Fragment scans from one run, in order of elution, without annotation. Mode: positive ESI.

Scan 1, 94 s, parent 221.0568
221.0571	100
186.0923	19
185.0822	15
134.9442	13
187.0923	11
207.9674	10
133.0354	8
210.0751	8
120.9685	7
135.1170	6
167.1048	6
170.0671	5
198.9403	5
152.9279	5

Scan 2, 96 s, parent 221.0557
221.0586	100
186.0909	16
105.0206	12
185.0803	12
187.0952	12
108.0662	9
118.0523	8
150.1283	7
205.1944	7
152.9538	7
119.0469	6
198.9594	6
160.0689	5
172.0829	5

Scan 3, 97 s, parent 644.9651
602.0478	100
443.1737	88
584.1027	79
304.9897	71
419.9317	68
440.2310	68
368.9681	65
435.9446	62
621.9809	53
288.9194	50

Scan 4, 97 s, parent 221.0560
186.0895	100
205.1913	58
185.0782	48
177.1269	34
187.0878	29
158.9774	27
134.9549	25
150.9469	25

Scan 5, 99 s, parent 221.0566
221.0562	100
186.0877	66
185.0808	14
205.1976	8
194.1185	7
129.0095	5
147.1164	5
149.1305	4

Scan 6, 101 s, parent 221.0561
221.0584	100
186.0895	25
108.0679	21
149.1308	16
185.0760	16
148.9329	8
177.1610	7
205.1881	7
178.9279	6
197.0974	5
187.0748	5

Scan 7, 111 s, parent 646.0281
644.0143	100
646.0256	12
517.3373	10
643.9366	10
636.9471	9
90.9796	8
468.7806	7
519.7795	7
537.3719	6
601.9210	6
517.1272	6
336.8577	5
339.2206	5
412.8033	5
586.8584	5
352.8547	5
392.9021	4
415.9751	4

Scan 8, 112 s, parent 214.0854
214.0856	100
125.9800	16
196.1268	11
141.0007	10
124.9906	8
84.9611	8
95.0793	8
186.0508	8

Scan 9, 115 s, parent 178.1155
178.1191	100
119.0488	44
160.9184	11
84.9588	8
91.0496	6

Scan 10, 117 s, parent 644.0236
640.9926	100
261.0370	58
596.8733	58
642.0168	58
142.0879	52
533.5413	52
549.8297	48
589.9036	47
328.8824	45
291.8424	41
315.8583	41
344.8852	41
549.9108	37
267.9333	36
181.1558	34
538.8075	34
582.7936	34
570.8139	30
609.0692	30
127.0394	28
351.9606	28
535.9042	28
501.0045	27
522.7864	25
556.8251	25
606.0630	25

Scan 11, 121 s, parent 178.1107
119.0475	100
128.9525	100
131.0836	59
159.0292	55
154.9924	47
172.9536	33

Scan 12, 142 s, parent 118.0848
118.0854	100
115.0595	5

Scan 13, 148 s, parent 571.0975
301.0716	100
293.0131	20
302.0750	12
279.0894	9
303.0669	4
294.0174	2

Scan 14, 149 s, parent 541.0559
271.0302	100
156.0104	44
272.0318	12
273.0276	10
157.0118	4
108.0420	3
116.0266	3

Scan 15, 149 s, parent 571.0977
301.0722	100
293.0136	17
302.0736	12
279.0891	4
303.0699	3
294.0117	3

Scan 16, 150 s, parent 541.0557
271.0305	100
156.0102	49
272.0316	12
273.0267	5
157.0133	3
158.0101	3
108.0435	3
116.0264	2

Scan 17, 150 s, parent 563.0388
293.0123	100
279.0912	19
344.9985	12
294.0139	11
156.0106	11
271.0302	10
295.0108	9
363.0113	6
326.9907	6
308.9781	5
204.0426	4
272.0019	2
280.0887	2
272.0307	2
273.0337	2
195.9723	2
186.0288	2

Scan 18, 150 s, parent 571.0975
301.0716	100
293.0127	17
302.0745	11
303.0682	5
294.0152	2

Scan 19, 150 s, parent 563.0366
293.0128	100
295.0075	15
294.0141	12
279.0888	9
156.0111	7
271.0305	6
345.0024	4
326.9920	3
124.0866	2
311.0179	2
309.9826	2
364.0165	2

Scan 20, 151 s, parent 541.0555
271.0304	100
156.0105	47
272.0330	11
273.0272	8
157.0126	4
116.0299	3
158.0076	2

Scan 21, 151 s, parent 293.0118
293.0117	100
108.0421	10
277.9626	8
201.0133	8
273.0252	8
262.0528	7
207.0063	7
235.9745	5

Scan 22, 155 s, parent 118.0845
118.0859	100
117.0695	11

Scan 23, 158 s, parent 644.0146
644.0060	100
641.0274	16
142.9390	13
538.9470	12
320.9861	11
450.9501	11
440.9951	10
560.1594	10
408.7920	9
454.8051	9
436.8739	9
621.5023	9
495.8350	8
620.9313	8
627.2079	8
518.0176	7
135.0002	7
527.0287	6
555.0624	6
581.7040	6
232.9609	6
318.9532	6
490.7413	6
310.1021	6
541.9993	6
597.1166	6
330.8596	6
602.0251	6
641.4890	6
460.7675	5

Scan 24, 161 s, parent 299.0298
184.0066	100
120.0411	24
148.0547	22
136.0339	19
93.0322	16
116.0295	16
243.0017	15
175.0805	14
143.0326	12
133.1072	11
193.0650	11
250.9350	11
294.9613	11
263.9029	10
257.2502	10
121.0467	10
211.1075	9
203.1230	9
203.1021	9
185.0031	8
252.0139	8
126.0489	8
97.0637	8
225.8861	8
221.8821	7
240.9115	7
170.0955	7
232.9254	7
297.2245	7
181.0411	6
179.0263	6
277.0757	5

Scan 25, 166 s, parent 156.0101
156.0102	100
108.0431	65
92.0474	49
120.0557	9
110.0572	8
124.9452	6
109.0423	5
138.0664	5
149.0098	5

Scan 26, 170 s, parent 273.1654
273.1650	100
231.9634	13
202.8678	13
191.0370	10
217.8904	10
158.9238	9
235.8828	9
84.9585	8
268.0524	7
121.0641	6
192.8863	6

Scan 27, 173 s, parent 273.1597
227.1020	100
176.0368	85
136.9760	76
255.9171	76
255.0571	70
240.9944	61
251.0393	61
124.0838	58

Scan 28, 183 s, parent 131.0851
131.0851	100
86.0949	26
78.9965	16
116.9862	16
88.9797	10
120.0284	8
95.0837	8
122.0236	7
108.9871	7
97.0065	5

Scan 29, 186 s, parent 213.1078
213.1077	100
125.9866	17
155.9690	9
107.0862	8
151.1128	8
131.9290	8
157.0846	7
155.0963	7
195.1349	7
143.9799	7
183.1168	7
171.0023	6
84.9568	5

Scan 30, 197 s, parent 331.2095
331.2096	100
329.1929	17
268.1672	3
277.0166	3
112.9225	3
252.9070	3
255.0618	3
311.0446	3
158.9955	3
194.9354	2
219.0694	2
254.8794	2
227.1806	2
115.9564	2
302.8799	2
131.0688	2
153.0606	2
242.9218	2
306.9370	2

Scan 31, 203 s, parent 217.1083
208.9740	100
133.9203	67
145.0295	67
211.0220	49
115.0532	47
174.9937	44
212.1407	44
135.9208	38

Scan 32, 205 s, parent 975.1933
355.0434	100
333.0644	13
356.0460	13
665.1190	12
357.0410	6
666.1141	5
659.0948	4
661.1046	3
660.1081	3
385.0467	3
667.1284	3
349.0294	2
659.6027	2
513.5753	2
662.0954	2
513.0741	2

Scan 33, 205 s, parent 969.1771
659.1033	100
385.0503	47
660.1052	43
355.0421	38
349.0267	25
367.0363	24
311.0784	22
333.0598	14
386.0475	11
350.0318	9
661.0993	8
681.0786	7
662.0955	7
368.0413	6
659.6071	5
312.0806	5
665.1205	4
333.9989	4
370.0193	4
660.0112	3
352.0147	3
387.0580	3
389.0425	3
334.0704	3
513.0719	3
796.1184	2
349.9928	2
659.2043	2
344.9897	2
156.0096	2
354.9973	2
507.5936	2
156.0777	2

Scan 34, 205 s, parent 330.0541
330.0558	100
311.0783	37
156.0763	34
156.0056	31
108.0424	19
218.0228	14
313.0799	12
230.0420	11
202.0362	10
213.9823	10
92.0492	9
214.0774	9
212.0320	9
213.0343	8
307.2187	8
271.0619	7
133.0611	7
296.0843	6
127.0512	6
248.9883	6
283.1156	6
248.0439	6
158.0694	5
214.9754	5
312.0453	5
193.0279	5
323.0134	5
215.0926	5
312.0780	5
154.0581	4
93.0521	4
146.0687	4
173.0540	4
230.0832	4
282.9940	4
302.0413	4

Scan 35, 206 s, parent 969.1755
659.1036	100
355.0441	93
385.0472	49
367.0398	40
660.1002	39
661.0959	18
349.0306	14
352.0097	13
311.0785	12
665.1197	11
333.0666	10
368.0383	10
356.0426	8
662.1131	7
369.0297	7
370.0280	5
371.0087	5
387.0503	5
386.0619	4
513.5739	4
742.4611	4
461.9565	4
513.0563	4
334.0636	4
659.1930	4
230.0764	4
351.0142	3
581.1004	3
726.0603	3
660.5981	3
930.1779	3
275.7664	3
312.0894	3
681.0972	3
254.9955	3
317.1140	3

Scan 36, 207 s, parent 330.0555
330.0580	100
311.0790	37
156.0765	24
156.0128	20
170.0504	12
319.9991	7
155.0712	6
289.0599	5
184.0173	5
286.9677	5
310.1606	5
270.0376	5
134.0879	5
294.0312	5
313.0734	5
313.2007	5
239.9992	4
304.9623	4
322.9897	4
230.0730	4
300.9315	4
153.9930	4
202.0284	4
304.0826	4
158.9005	4
120.0563	4
185.0853	4
194.0220	4
232.0244	4
118.9802	3
283.0458	3
184.0703	3
198.0177	3
245.1129	3
276.9655	3
306.0163	3

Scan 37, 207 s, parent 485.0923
311.0806	100
385.0532	44
367.0368	40
330.0517	31
156.0756	29
349.0266	21
386.0537	16
368.0391	13
156.0108	9
313.0791	9
370.0283	9
455.9876	8
173.0720	7
350.0218	7
384.9978	7
192.9780	6
213.9680	6
312.0807	5
179.0120	5
212.0344	5
246.1139	5
314.0855	5
391.4661	5
145.0636	5
158.0062	5
229.9255	5
244.9225	5
247.1201	5
108.0426	4
237.0901	4
148.8512	4
180.0112	4
348.3703	4
336.9679	4
218.0181	4
277.0281	4

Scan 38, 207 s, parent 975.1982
355.0441	100
356.0417	14
333.0624	13
665.1247	12
357.0369	5
666.1261	4
311.0916	3
312.0821	3
334.0615	3
367.0354	2

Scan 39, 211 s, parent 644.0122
644.0107	100
333.0600	32
584.0448	13
336.0991	12
264.8735	11
230.9613	10
628.8796	10
367.8576	9
566.7830	9
448.1126	9
615.0035	9
241.0764	9
641.4971	9
480.8887	8
546.4706	8
561.0208	8
587.0168	8
218.8763	8
374.9773	8
574.0183	8
333.8820	8
337.3909	7
530.9796	7
576.9218	7
413.0007	7
563.6912	7
209.0779	7
545.7693	7
274.0201	6
465.1320	6
538.1643	6
222.0779	6
255.0159	6
389.8513	6
601.0170	6
600.2266	6

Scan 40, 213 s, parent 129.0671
129.0683	100
127.0869	11
88.9542	10
82.0653	8
115.0042	5

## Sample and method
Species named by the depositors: Homo sapiens
Mass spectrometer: maXis
Study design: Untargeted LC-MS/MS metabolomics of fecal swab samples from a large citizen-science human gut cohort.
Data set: AmericanGut3K dataset
Keywords: Fecal
Accession: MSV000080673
